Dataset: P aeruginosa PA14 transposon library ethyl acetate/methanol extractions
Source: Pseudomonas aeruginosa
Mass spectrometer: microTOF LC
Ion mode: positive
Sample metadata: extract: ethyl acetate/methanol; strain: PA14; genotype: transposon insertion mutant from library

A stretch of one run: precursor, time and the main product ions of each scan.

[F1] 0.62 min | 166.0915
(103.056 999)
(120.083 952)
(105.046 228)
(77.040 141)
(95.048 114)
(104.059 104)
(91.055 93)
(93.069 92)
(121.084 74)
(119.075 51)
(118.068 38)
(79.055 35)
(102.049 32)

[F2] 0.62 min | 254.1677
(195.114 999)
(167.119 250)
(196.120 121)
(194.134 72)
(125.077 67)
(98.062 38)
(129.096 38)
(136.082 36)
(179.141 34)
(212.151 33)
(122.111 31)
(153.073 31)

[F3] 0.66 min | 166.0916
(103.056 999)
(120.082 807)
(91.055 105)
(95.048 89)
(121.087 88)
(104.060 77)
(105.045 72)
(77.038 61)
(93.069 54)
(79.055 40)
(119.075 31)

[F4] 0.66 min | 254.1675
(195.113 999)
(196.114 243)
(194.129 221)
(125.074 94)
(167.121 93)
(176.117 67)
(166.130 58)
(98.062 50)
(120.091 48)
(197.132 46)
(198.984 41)
(193.113 39)
(154.076 34)

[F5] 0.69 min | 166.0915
(103.056 999)
(120.083 783)
(105.047 162)
(91.054 139)
(77.039 135)
(93.069 104)
(104.060 97)
(121.086 76)
(79.056 72)
(95.050 64)
(107.051 51)
(118.069 37)

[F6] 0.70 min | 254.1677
(195.115 999)
(167.118 208)
(125.072 135)
(196.119 100)
(194.133 94)
(120.084 75)
(93.045 51)
(95.084 51)
(98.066 47)
(193.095 44)
(166.064 43)
(179.142 42)
(166.138 31)
(252.163 31)

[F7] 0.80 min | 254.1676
(195.114 999)
(196.118 244)
(167.120 217)
(125.074 174)
(98.061 125)
(168.125 91)
(154.073 79)
(194.126 70)
(84.960 46)
(197.114 34)
(220.113 33)

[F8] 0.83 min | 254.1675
(195.114 999)
(167.118 230)
(196.117 183)
(125.069 68)
(98.062 58)
(194.132 50)
(97.084 42)
(122.090 42)
(150.091 42)
(164.075 42)
(197.119 40)
(193.095 33)

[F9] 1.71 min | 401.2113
(302.135 999)
(155.085 489)
(303.135 349)
(205.088 312)
(169.134 287)
(188.071 275)
(148.054 198)
(187.073 176)
(312.122 162)
(211.113 143)
(229.036 129)
(229.104 129)
(118.088 125)
(170.130 121)
(147.069 118)
(119.094 110)
(159.116 110)
(198.131 110)

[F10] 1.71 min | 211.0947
(168.071 999)
(183.090 474)
(196.062 451)
(182.091 270)
(197.068 193)
(166.065 158)
(169.070 154)
(95.056 147)
(110.073 131)
(162.105 116)
(167.065 108)
(97.002 104)
(83.061 100)
(128.048 100)
(156.076 89)
(149.109 81)
(104.050 77)

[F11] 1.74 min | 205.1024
(146.062 999)
(118.067 550)
(132.082 542)
(143.073 461)
(144.079 415)
(115.054 315)
(170.059 281)
(130.067 158)
(188.074 144)
(91.056 133)
(147.063 115)
(117.057 95)
(142.073 93)
(110.074 75)
(86.092 69)
(160.075 67)
(131.064 59)
(141.056 59)

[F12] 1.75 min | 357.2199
(244.130 999)
(147.078 380)
(188.078 297)
(245.130 245)
(189.086 193)
(183.155 190)
(146.063 168)
(259.165 168)
(130.050 158)
(185.163 158)
(306.669 145)
(84.081 139)
(227.105 135)
(72.089 119)
(70.060 110)
(86.095 110)
(98.060 103)
(180.116 100)
